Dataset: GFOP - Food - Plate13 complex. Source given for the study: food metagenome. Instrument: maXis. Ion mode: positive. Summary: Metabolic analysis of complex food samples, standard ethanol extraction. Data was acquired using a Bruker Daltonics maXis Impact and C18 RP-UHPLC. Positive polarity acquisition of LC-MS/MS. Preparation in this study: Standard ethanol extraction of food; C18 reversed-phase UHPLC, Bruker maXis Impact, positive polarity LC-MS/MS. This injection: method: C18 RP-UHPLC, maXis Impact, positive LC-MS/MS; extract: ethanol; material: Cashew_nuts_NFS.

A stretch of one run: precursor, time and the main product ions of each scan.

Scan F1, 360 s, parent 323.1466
1) 98.9833 / 5
2) 209.1495 / 19
3) 251.1281 / 12
4) 323.1495 / 100

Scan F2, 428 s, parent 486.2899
1) 85.1051 / 4
2) 95.0862 / 3
3) 98.9837 / 5
4) 155.0071 / 11
5) 173.0224 / 5
6) 239.2383 / 5
7) 309.2986 / 4
8) 311.3028 / 2
9) 313.2745 / 100
10) 314.2773 / 18
11) 315.2789 / 3
12) 340.2910 / 8
13) 341.3008 / 6
14) 342.2998 / 17

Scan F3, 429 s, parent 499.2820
1) 120.9654 / 7
2) 184.0732 / 29
3) 195.0033 / 12
4) 308.9439 / 5
5) 339.2898 / 43
6) 340.2921 / 8
7) 379.2836 / 5
8) 441.2375 / 15
9) 457.2072 / 5
10) 459.2485 / 100
11) 460.2508 / 19
12) 475.2137 / 56
13) 476.2186 / 14
14) 493.2308 / 7

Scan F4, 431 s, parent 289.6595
1) 104.1063 / 31
2) 124.9985 / 15
3) 139.0304 / 15
4) 149.0123 / 21
5) 180.9588 / 18
6) 184.0725 / 100
7) 188.9242 / 14
8) 198.9675 / 22
9) 214.9417 / 42
10) 216.9792 / 27
11) 228.9780 / 15
12) 237.9944 / 15
13) 256.0039 / 31
14) 274.0156 / 19

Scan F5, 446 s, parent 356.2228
1) 103.0512 / 7
2) 129.0686 / 4
3) 131.0496 / 28
4) 135.0430 / 100
5) 135.1164 / 7
6) 136.0486 / 15
7) 145.0647 / 4
8) 161.0589 / 13
9) 187.0711 / 4
10) 255.1353 / 5

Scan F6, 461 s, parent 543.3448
1) 86.0956 / 5
2) 104.1060 / 40
3) 146.9813 / 24
4) 291.2286 / 4
5) 341.3055 / 18
6) 342.3078 / 5
7) 443.2435 / 3
8) 444.2536 / 4
9) 487.2784 / 100
10) 488.2835 / 17
11) 489.2909 / 4

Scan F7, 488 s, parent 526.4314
1) 89.0602 / 58
2) 133.0857 / 100
3) 177.1099 / 34
4) 184.0727 / 32
5) 221.1366 / 8
6) 283.1747 / 8
7) 327.2006 / 92
8) 328.2042 / 12
9) 337.2036 / 8
10) 338.2155 / 9
11) 523.5944 / 32

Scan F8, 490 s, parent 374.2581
1) 81.0696 / 20
2) 95.0865 / 31
3) 109.1003 / 17
4) 131.0012 / 18
5) 133.1016 / 14
6) 149.0125 / 35
7) 151.1466 / 10
8) 163.1487 / 9
9) 167.0220 / 21
10) 263.2360 / 26
11) 319.1937 / 39
12) 337.2055 / 100
13) 338.2099 / 15
14) 355.2156 / 24

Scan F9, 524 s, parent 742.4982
1) 104.1061 / 2
2) 124.9981 / 3
3) 184.0735 / 100
4) 185.0764 / 9
5) 328.1143 / 20
6) 329.1205 / 3
7) 346.1279 / 2
8) 603.5328 / 4
9) 742.5024 / 82

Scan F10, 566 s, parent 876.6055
1) 184.0741 / 100
2) 262.2528 / 94
3) 263.2570 / 19
4) 272.2600 / 10
5) 280.2609 / 11
6) 328.1160 / 31
7) 504.4813 / 12
8) 516.4793 / 52
9) 517.4785 / 13
10) 534.4879 / 39
11) 535.4971 / 17
12) 696.5485 / 13
13) 858.5967 / 9
14) 859.5950 / 9

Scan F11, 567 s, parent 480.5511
1) 479.3528 / 6
2) 480.5500 / 100

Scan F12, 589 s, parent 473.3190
1) 147.1141 / 4
2) 171.0287 / 5
3) 240.9962 / 4
4) 249.0672 / 21
5) 273.0791 / 4
6) 305.1298 / 69
7) 306.1317 / 11
8) 361.1925 / 100
9) 362.1964 / 26
10) 385.2104 / 7
11) 413.1966 / 9
12) 415.1992 / 6
13) 417.2504 / 15
14) 418.2610 / 4

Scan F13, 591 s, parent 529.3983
1) 150.0525 / 4
2) 161.0694 / 18
3) 162.0560 / 8
4) 165.0654 / 4
5) 171.0537 / 3
6) 179.0831 / 3
7) 189.0656 / 32
8) 207.0770 / 100
9) 208.0783 / 10
10) 529.3981 / 71

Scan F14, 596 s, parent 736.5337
1) 184.0742 / 1
2) 482.3124 / 1
3) 554.5119 / 1
4) 575.4979 / 1
5) 736.5329 / 100

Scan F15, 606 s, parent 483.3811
1) 226.2546 / 3
2) 254.2861 / 8
3) 441.3054 / 3
4) 464.5200 / 3
5) 465.5195 / 2
6) 480.5483 / 33
7) 481.2798 / 2
8) 481.3685 / 6
9) 481.5552 / 11
10) 483.3799 / 100

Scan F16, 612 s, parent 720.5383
1) 184.0742 / 3
2) 361.2307 / 1
3) 537.5055 / 3
4) 577.5121 / 1
5) 603.5327 / 2
6) 685.4159 / 2
7) 720.5385 / 100

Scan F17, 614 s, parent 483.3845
1) 121.1013 / 5
2) 135.1147 / 9
3) 144.0817 / 4
4) 149.0945 / 9
5) 175.1517 / 5
6) 189.1631 / 5
7) 191.1811 / 6
8) 254.2852 / 13
9) 287.2310 / 7
10) 464.5157 / 9
11) 480.5514 / 51
12) 481.3669 / 85
13) 481.5532 / 26
14) 483.3817 / 100

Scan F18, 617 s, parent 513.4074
1) 148.0378 / 5
2) 155.0594 / 9
3) 160.0751 / 9
4) 162.0533 / 7
5) 173.0706 / 29
6) 174.0733 / 4
7) 191.0815 / 100
8) 192.0845 / 11
9) 254.2849 / 10
10) 282.3159 / 5
11) 492.5510 / 8
12) 510.5617 / 78
13) 511.5652 / 39
14) 513.4056 / 36

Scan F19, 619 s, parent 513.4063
1) 148.0400 / 3
2) 155.0613 / 6
3) 156.0659 / 4
4) 173.0710 / 24
5) 191.0815 / 78
6) 192.0844 / 12
7) 254.2837 / 13
8) 258.2778 / 5
9) 282.3142 / 9
10) 286.3089 / 4
11) 492.5486 / 10
12) 510.5608 / 100
13) 511.5635 / 52
14) 513.4054 / 23

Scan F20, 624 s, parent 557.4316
1) 150.0560 / 2
2) 161.0713 / 14
3) 162.0553 / 4
4) 164.0350 / 3
5) 165.0661 / 5
6) 178.0474 / 2
7) 179.0788 / 4
8) 189.0661 / 25
9) 190.0677 / 3
10) 207.0765 / 90
11) 208.0810 / 11
12) 539.4194 / 3
13) 557.4319 / 100

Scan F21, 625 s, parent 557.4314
1) 161.0713 / 14
2) 162.0556 / 3
3) 162.0745 / 3
4) 165.0644 / 3
5) 171.0580 / 4
6) 178.0497 / 3
7) 179.0790 / 3
8) 189.0656 / 42
9) 190.0701 / 4
10) 207.0762 / 100
11) 208.0782 / 9
12) 539.4204 / 6
13) 554.4534 / 3
14) 557.4329 / 98

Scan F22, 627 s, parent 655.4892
1) 279.2342 / 6
2) 339.2880 / 24
3) 375.2530 / 6
4) 652.4658 / 5
5) 653.4766 / 33
6) 655.4890 / 100

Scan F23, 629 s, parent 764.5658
1) 184.0732 / 4
2) 185.0785 / 1
3) 205.1592 / 1
4) 417.2182 / 1
5) 473.2795 / 1
6) 482.3108 / 1
7) 764.5652 / 100

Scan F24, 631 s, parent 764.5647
1) 184.0725 / 5
2) 185.0771 / 1
3) 482.3035 / 1
4) 761.5905 / 1
5) 764.5648 / 100

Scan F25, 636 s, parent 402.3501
1) 108.0559 / 5
2) 109.0637 / 4
3) 136.0516 / 35
4) 137.0593 / 100
5) 138.0664 / 40
6) 139.0697 / 5
7) 149.0593 / 4
8) 149.0978 / 6
9) 150.0679 / 16
10) 163.0750 / 14
11) 177.0909 / 81
12) 178.0932 / 9
13) 191.1076 / 6
14) 402.3493 / 59

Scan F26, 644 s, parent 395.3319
1) 69.0704 / 3
2) 81.0698 / 9
3) 109.1002 / 3
4) 395.3319 / 100

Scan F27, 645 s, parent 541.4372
1) 155.0608 / 10
2) 156.0695 / 6
3) 160.0754 / 78
4) 161.0771 / 7
5) 162.0555 / 6
6) 173.0711 / 24
7) 175.0861 / 9
8) 176.0717 / 9
9) 191.0813 / 100
10) 192.0838 / 12
11) 193.0984 / 6
12) 199.0847 / 8
13) 524.4468 / 6
14) 541.4359 / 44

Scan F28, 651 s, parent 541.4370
1) 145.0757 / 2
2) 146.0607 / 3
3) 148.0390 / 6
4) 155.0600 / 8
5) 156.0679 / 6
6) 162.0550 / 5
7) 173.0712 / 25
8) 174.0708 / 2
9) 175.0868 / 4
10) 176.0710 / 4
11) 191.0814 / 100
12) 192.0851 / 11
13) 193.0981 / 4
14) 541.4370 / 38

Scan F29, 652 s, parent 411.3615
1) 97.0637 / 3
2) 107.0485 / 2
3) 109.0643 / 3
4) 123.0817 / 3
5) 135.0765 / 2
6) 150.0684 / 14
7) 151.0752 / 100
8) 152.0818 / 4
9) 164.0838 / 3
10) 177.0894 / 8
11) 191.1049 / 13
12) 205.1209 / 3

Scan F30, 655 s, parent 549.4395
1) 492.5501 / 4
2) 494.0020 / 2
3) 547.3951 / 3
4) 549.4393 / 100
